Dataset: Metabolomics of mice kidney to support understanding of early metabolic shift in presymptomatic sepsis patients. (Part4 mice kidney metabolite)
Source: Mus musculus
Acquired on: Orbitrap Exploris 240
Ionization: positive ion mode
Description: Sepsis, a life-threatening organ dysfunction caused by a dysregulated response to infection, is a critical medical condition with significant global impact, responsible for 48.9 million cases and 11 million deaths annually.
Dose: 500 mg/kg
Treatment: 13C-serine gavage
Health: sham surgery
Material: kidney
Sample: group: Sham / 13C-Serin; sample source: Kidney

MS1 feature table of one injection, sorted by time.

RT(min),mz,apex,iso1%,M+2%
1.19,309.130,2.2e5,-,-
1.19,290.088,2.0e5,-,-
1.19,115.039,1.8e5,-,-
1.19,179.055,1.8e5,-,-
1.20,275.173,1.8e6,-,-
1.20,177.087,3.3e5,-,-
1.20,132.065,2.7e5,-,-
1.21,158.092,1.1e6,-,-
1.21,116.071,1.1e6,-,-
1.21,237.181,8.5e5,-,-
1.21,119.118,4.1e5,-,-
1.21,280.092,3.0e5,-,-
1.21,204.098,2.9e5,-,-
1.21,247.058,2.2e5,-,-
1.21,260.135,2.1e5,-,-
1.22,176.116,7.1e5,-,-
1.22,153.092,6.3e5,-,-
1.22,162.124,6.1e5,-,-
1.22,210.134,5.1e5,-,-
1.22,296.066,3.2e5,-,-
1.22,157.108,3.0e5,-,-
1.22,229.974,2.7e5,-,-
1.22,284.135,2.2e5,-,-
1.23,180.087,1.4e6,13,-
1.23,134.117,8.9e5,-,-
1.23,164.109,8.5e5,-,-
1.23,247.985,6.4e5,-,-
1.23,349.033,5.6e5,-,-
1.23,282.118,4.4e5,-,-
1.23,85.028,4.1e5,-,-
1.23,145.049,4.1e5,-,-
1.23,109.076,3.9e5,-,-
1.23,236.113,3.6e5,-,-
1.23,171.089,3.4e5,-,-
1.23,163.060,3.0e5,-,-
1.23,280.995,2.8e5,-,-
1.23,76.076,2.5e5,-,-
1.23,140.143,1.8e5,-,-
1.24,183.086,1.0e6,-,-
1.24,232.140,5.6e5,-,-
1.24,160.097,4.7e5,-,-
1.24,165.076,3.7e5,-,-
1.24,261.119,3.7e5,-,-
1.24,69.033,3.0e5,-,-
1.24,129.055,2.9e5,-,-
1.25,262.151,1.8e6,-,-
1.25,205.068,1.8e6,12,-
1.25,234.108,8.1e5,-,-
1.25,141.999,6.1e5,-,-
1.25,335.192,3.8e5,-,-
1.25,221.042,3.1e5,-,-
1.26,243.183,8.2e5,-,-
1.26,203.053,7.2e5,-,-
1.26,122.027,3.2e5,-,-
1.26,389.132,3.1e5,-,-
1.26,90.091,2.9e5,-,-
1.26,135.065,2.3e5,-,-
1.27,289.162,4.7e5,-,-
1.29,73.969,3.8e5,-,-
1.29,222.183,2.0e5,-,-
1.30,235.165,1.3e6,-,-
1.31,190.107,1.5e6,16,-
1.31,237.181,1.1e6,-,-
1.32,244.079,8.8e5,-,-
1.32,189.016,5.6e5,-,-
1.32,250.985,5.0e5,-,-
1.32,260.053,4.8e5,-,-
1.32,241.130,4.6e5,-,-
1.32,176.092,4.0e5,-,-
1.32,259.086,3.1e5,-,-
1.32,207.098,2.9e5,-,-
1.32,219.170,2.0e5,-,-
1.33,133.050,1.1e6,-,-
1.33,395.171,9.6e5,-,-
1.33,315.168,8.3e5,-,-
1.33,166.053,7.9e5,-,-
1.33,194.102,4.6e5,-,-
1.33,132.066,4.6e5,-,-
1.33,115.039,3.8e5,-,-
1.33,406.100,3.8e5,-,-
1.33,104.070,3.5e5,-,-
1.33,73.028,2.7e5,-,-
1.33,159.076,2.6e5,-,-
1.33,146.081,2.3e5,-,-
1.33,391.009,2.2e5,-,-
1.33,101.035,2.2e5,-,-
1.33,144.065,2.0e5,-,-
1.33,126.055,2.0e5,-,-
1.34,150.076,1.7e6,9,-
1.34,177.087,1.6e6,-,-
1.34,147.076,1.5e6,-,-
1.34,86.096,1.5e6,-,-
1.34,204.087,1.4e6,-,-
1.34,139.015,1.4e6,-,-
1.34,426.985,1.1e6,-,-
1.34,224.993,9.9e5,-,-
1.34,286.961,8.1e5,-,-
1.34,624.067,7.1e5,-,-
1.34,199.086,6.7e5,-,-
1.34,186.076,5.4e5,-,-
1.34,222.097,4.4e5,-,-
1.34,438.038,2.9e5,-,-
1.34,290.135,2.9e5,-,-
1.34,138.055,2.8e5,-,-
1.34,184.073,2.7e5,-,-
1.34,201.087,2.5e5,-,-
1.35,290.100,1.2e6,-,-
1.36,170.092,1.4e6,-,-
1.36,276.167,1.2e6,-,-
1.36,69.033,1.2e6,-,-
1.36,303.177,5.4e5,-,-
1.36,159.051,3.1e5,-,-
1.37,291.130,1.1e6,-,-
1.37,264.108,4.6e5,-,-
1.38,172.166,1.0e6,-,-
1.38,111.148,5.3e5,-,-
1.38,290.146,4.7e5,-,-
1.38,66.116,2.0e5,-,-
1.40,69.137,1.2e6,-,-
1.40,341.331,1.1e6,-,-
1.40,203.086,1.0e6,-,-
1.40,191.102,6.7e5,-,-
1.40,275.135,4.9e5,-,-
1.40,279.191,4.8e5,-,-
1.40,288.248,3.4e5,-,-
1.40,119.959,2.1e5,-,-
1.41,163.110,1.4e6,-,-
1.41,248.124,7.6e5,-,-
1.41,69.045,5.8e5,-,-
1.41,88.076,2.9e5,-,-
1.42,188.176,3.2e5,-,-
1.42,245.077,2.9e5,-,-
1.43,247.042,8.3e5,-,-
1.43,235.092,4.5e5,-,-
1.43,189.016,2.2e5,-,-
1.43,224.076,2.1e5,-,-
1.44,114.091,4.1e5,-,-
1.45,304.162,8.2e5,-,-
1.45,278.128,2.9e5,-,-
1.46,204.087,1.1e6,12,-
1.46,161.092,9.0e5,-,-
1.46,222.097,8.2e5,-,-
1.46,186.076,5.3e5,-,-
1.46,221.113,4.0e5,-,-
1.46,72.081,3.3e5,-,-
1.46,260.053,3.2e5,-,-
1.46,144.065,2.6e5,-,-
1.46,205.082,2.3e5,-,-
1.47,514.172,1.1e6,-,-
1.47,215.995,1.1e6,-,-
1.47,285.053,7.6e5,-,-
1.47,399.108,6.5e5,-,-
1.47,132.102,5.5e5,-,-
1.47,89.964,4.9e5,-,-
1.47,117.068,4.7e5,-,-
1.47,231.134,3.5e5,-,-
1.47,162.076,3.3e5,-,-
1.47,445.138,2.3e5,-,-
1.47,422.098,2.2e5,-,-
1.47,168.066,2.0e5,-,-
1.49,137.071,1.6e6,8,-
1.50,244.079,1.1e6,11,-
1.50,120.066,5.7e5,-,-
1.51,168.087,1.7e6,-,-
1.51,138.055,1.0e6,7,-
1.51,150.076,9.5e5,5,-
1.51,90.055,9.0e5,-,-
1.51,132.066,3.7e5,-,-
1.51,247.042,3.4e5,-,-
1.51,250.985,2.5e5,-,-
1.52,176.128,7.7e5,-,-
1.52,294.118,3.2e5,-,-
1.53,192.123,5.5e5,-,-
1.53,273.119,3.9e5,-,-
1.54,117.959,1.2e6,-,-
1.54,147.076,9.8e5,-,-
1.54,227.125,7.6e5,-,-
1.54,289.151,3.7e5,-,-
1.54,115.063,2.9e5,-,-
1.54,232.002,2.0e5,-,-
1.54,194.048,2.0e5,-,-
1.55,219.098,1.7e6,-,-
1.55,144.102,1.4e6,-,-
1.55,191.103,1.3e6,-,-
1.55,133.074,1.0e6,7,-
1.55,204.123,8.1e5,14,-
1.55,134.027,7.4e5,-,-
1.55,244.166,6.2e5,-,-
1.55,188.128,6.1e5,-,-
1.55,347.229,6.0e5,-,-
1.55,186.112,5.2e5,-,-
1.55,263.087,5.0e5,-,-
1.55,162.956,4.8e5,-,-
1.55,276.119,4.7e5,-,-
1.55,148.060,4.5e5,-,-
1.55,296.134,4.2e5,-,-
1.55,141.066,4.2e5,-,-
1.55,218.114,4.0e5,-,-
1.55,130.086,3.5e5,-,-
1.55,102.055,3.5e5,-,-
1.55,88.022,2.8e5,-,-
1.55,143.081,2.8e5,-,-
1.55,203.103,2.7e5,-,-
1.55,305.145,2.6e5,-,-
1.55,259.140,2.6e5,-,-
1.55,227.114,2.4e5,-,-
1.55,200.103,2.4e5,-,-
1.55,187.071,2.4e5,-,-
1.55,201.632,1.9e5,-,-
1.55,258.109,1.9e5,-,-
1.55,242.115,1.9e5,-,-
1.55,161.092,1.9e5,-,-
1.57,201.087,9.3e5,-,-
1.57,249.108,7.5e5,-,-
1.59,255.145,9.9e5,10,-
1.59,244.129,6.3e5,-,-
1.59,210.061,6.0e5,-,-
1.59,74.096,2.8e5,-,-
1.60,102.091,1.7e6,5,-
1.60,152.071,9.3e5,8,-
1.60,225.123,3.6e5,-,-
1.61,361.165,4.7e5,-,-
1.62,247.140,9.0e5,9,-
1.62,277.103,5.8e5,12,-
1.62,259.092,4.8e5,15,-
1.62,459.184,3.6e5,-,-
1.62,521.106,3.4e5,-,-
1.62,252.078,2.5e5,-,-
1.62,523.104,2.0e5,-,-
1.62,292.018,2.0e5,-,-
1.62,260.124,1.9e5,-,-
1.63,171.076,3.1e5,-,-
1.63,99.044,2.2e5,-,-
1.63,117.055,2.1e5,-,-
1.66,175.108,3.6e5,-,-
1.66,116.107,3.6e5,-,-
1.67,217.118,8.3e5,9,2
1.67,174.112,2.8e5,-,-
1.67,148.133,2.0e5,-,-
1.67,187.058,1.8e5,-,-
1.68,236.113,3.2e5,13,-
1.68,217.068,2.9e5,9,-
1.71,74.096,6.9e5,10,-
1.71,303.166,5.6e5,-,-
1.71,188.115,2.2e5,18,-
1.73,141.066,8.2e5,9,-
1.73,89.964,5.8e5,3,-
1.73,248.113,5.7e5,10,-
1.73,189.123,4.1e5,9,-
1.74,117.959,1.3e6,1,9
1.76,120.102,2.9e5,-,-
1.76,88.076,2.4e5,-,-
1.76,127.073,2.1e5,-,-
1.77,281.107,1.7e6,12,4
1.77,69.045,5.6e5,-,-
1.77,204.147,2.8e5,-,-
1.77,144.048,2.7e5,-,-
1.78,171.076,5.9e5,7,-
1.78,176.139,3.7e5,-,-
1.79,232.129,1.1e6,9,-
1.80,72.080,1.5e6,-,-
1.80,360.224,5.1e5,15,-
1.80,173.092,3.5e5,-,-
1.80,263.124,2.2e5,-,-
1.81,229.118,1.6e6,11,-
1.81,399.145,1.1e6,23,-
1.81,229.129,9.4e5,10,-
1.81,278.117,5.5e5,11,-
1.82,269.113,8.0e5,13,-
1.82,301.151,5.0e5,14,-
1.82,235.119,4.0e5,-,-
1.82,324.059,3.1e5,25,-
1.82,353.054,2.3e5,-,-
1.84,160.133,1.0e6,9,-
1.84,119.090,1.0e6,7,-
1.84,218.011,7.2e5,6,6
1.84,255.098,5.9e5,11,-
1.84,406.163,5.8e5,-,-
1.84,289.085,5.7e5,12,13
1.84,123.055,5.0e5,6,-
1.84,405.156,4.5e5,-,-
1.84,693.233,2.6e5,-,-
1.84,577.162,2.1e5,-,-
1.84,522.235,2.0e5,-,-
1.84,116.107,2.0e5,-,-
1.85,176.164,3.1e5,-,-
1.86,177.087,1.6e6,8,-
1.86,278.153,1.3e6,13,-
1.87,104.071,1.0e6,-,-
1.87,181.120,3.7e5,24,-
1.87,287.117,3.3e5,-,-
1.88,80.049,1.6e6,6,-
1.88,358.113,1.1e6,19,-
1.88,222.112,1.0e6,13,5
1.88,144.048,9.6e5,-,-
1.88,69.045,3.9e5,-,-
1.88,173.165,2.0e5,-,-
1.88,347.204,1.9e5,-,-
1.89,245.113,6.8e5,9,-
1.89,256.275,6.1e5,-,-
1.89,207.098,4.4e5,-,-
1.89,255.145,4.1e5,-,-
1.89,140.143,3.1e5,-,-
1.89,167.091,2.8e5,-,-
1.90,246.156,1.3e6,9,-
1.90,261.145,4.5e5,-,-
1.90,185.128,3.2e5,20,-
1.90,180.069,2.5e5,-,-
1.92,134.081,1.6e6,6,-
1.92,118.123,3.8e5,-,-
1.92,74.060,3.6e5,-,-
1.92,369.250,2.7e5,21,-
1.92,241.130,2.7e5,-,-
1.93,132.958,2.6e5,-,-
1.93,273.156,1.9e5,-,-
1.94,145.050,1.4e6,7,-
1.94,184.058,3.0e5,-,-
1.94,262.001,2.6e5,-,-
1.94,144.066,2.3e5,-,-
1.94,75.026,2.2e5,-,-
1.95,173.092,7.4e5,9,-
1.95,289.187,4.7e5,17,-
1.95,76.039,3.6e5,-,-
1.95,287.135,3.2e5,13,-
1.96,246.181,1.4e6,11,-
1.96,335.135,5.1e5,15,-
1.97,217.068,1.5e6,9,-
1.97,212.113,1.1e6,10,-
1.97,276.167,9.5e5,12,-
1.97,263.124,2.6e5,-,-
1.97,180.087,2.4e5,-,-
2.00,272.172,5.2e5,13,-
2.01,208.110,8.0e5,-,-
2.01,130.086,4.3e5,7,-
2.01,206.099,1.8e5,-,-
2.03,360.142,5.1e5,13,-
2.03,100.039,2.7e5,-,-
2.03,229.227,1.8e5,-,-
2.05,69.045,4.0e5,-,-
2.07,262.176,3.4e5,11,-
2.07,189.087,1.9e5,-,-
2.08,102.055,3.0e5,-,-
2.10,232.165,1.4e6,10,-
2.10,190.964,1.1e6,4,4
2.10,189.073,3.1e5,6,-
2.10,162.969,2.7e5,-,-
2.10,203.103,2.4e5,11,-
2.11,144.958,2.4e5,-,-
2.12,233.113,1.5e6,10,2
2.13,117.959,1.3e6,-,-
2.13,264.101,3.1e5,8,-
2.14,146.118,2.3e5,10,-
2.15,176.984,2.1e5,-,-
2.17,88.076,2.5e5,-,-
2.18,189.123,7.3e5,9,-
2.18,230.113,4.9e5,9,-
2.20,118.086,9.5e5,-,-
2.20,69.045,4.5e5,-,-
2.21,201.123,1.9e5,9,-
2.24,246.156,2.3e5,7,-
2.25,261.144,2.9e5,14,17
2.25,141.959,2.5e5,-,-
2.27,457.169,2.5e5,20,8
2.30,158.118,2.3e5,-,-
2.30,186.112,2.1e5,-,-
2.34,353.029,5.2e5,13,20
2.34,249.983,4.2e5,8,10
2.34,102.055,3.5e5,-,-
2.34,352.021,2.3e5,-,-
2.36,278.153,2.7e5,14,-
2.40,89.964,6.0e5,-,-
2.43,117.959,1.3e6,-,-
2.43,69.045,4.8e5,-,-
2.43,88.076,2.4e5,-,-
2.45,74.096,2.2e5,6,-
2.45,250.128,1.9e5,15,-
2.46,69.045,4.5e5,-,-
2.46,85.028,4.3e5,6,-
2.46,88.076,2.4e5,-,-
2.47,117.958,1.4e6,-,-
2.47,118.086,9.1e5,-,-
2.47,145.049,6.1e5,7,-
2.47,141.066,4.2e5,6,3
2.47,205.121,1.8e5,-,-
2.48,90.055,2.6e5,-,-
2.49,161.092,1.5e6,8,2
2.49,260.197,8.4e5,13,-
2.49,113.034,5.2e5,7,-
2.51,74.096,2.3e5,7,-
2.54,276.101,2.8e5,11,-
2.55,118.086,8.8e5,-,-
2.55,88.076,2.3e5,-,-
2.57,276.167,4.0e5,12,-
2.59,118.086,8.9e5,-,-
2.59,84.044,7.5e5,-,-
2.59,120.065,3.3e5,-,-
2.60,191.103,7.3e5,7,-
2.60,173.092,2.0e5,-,-
2.62,218.113,6.6e5,12,3
2.62,200.103,5.8e5,10,4
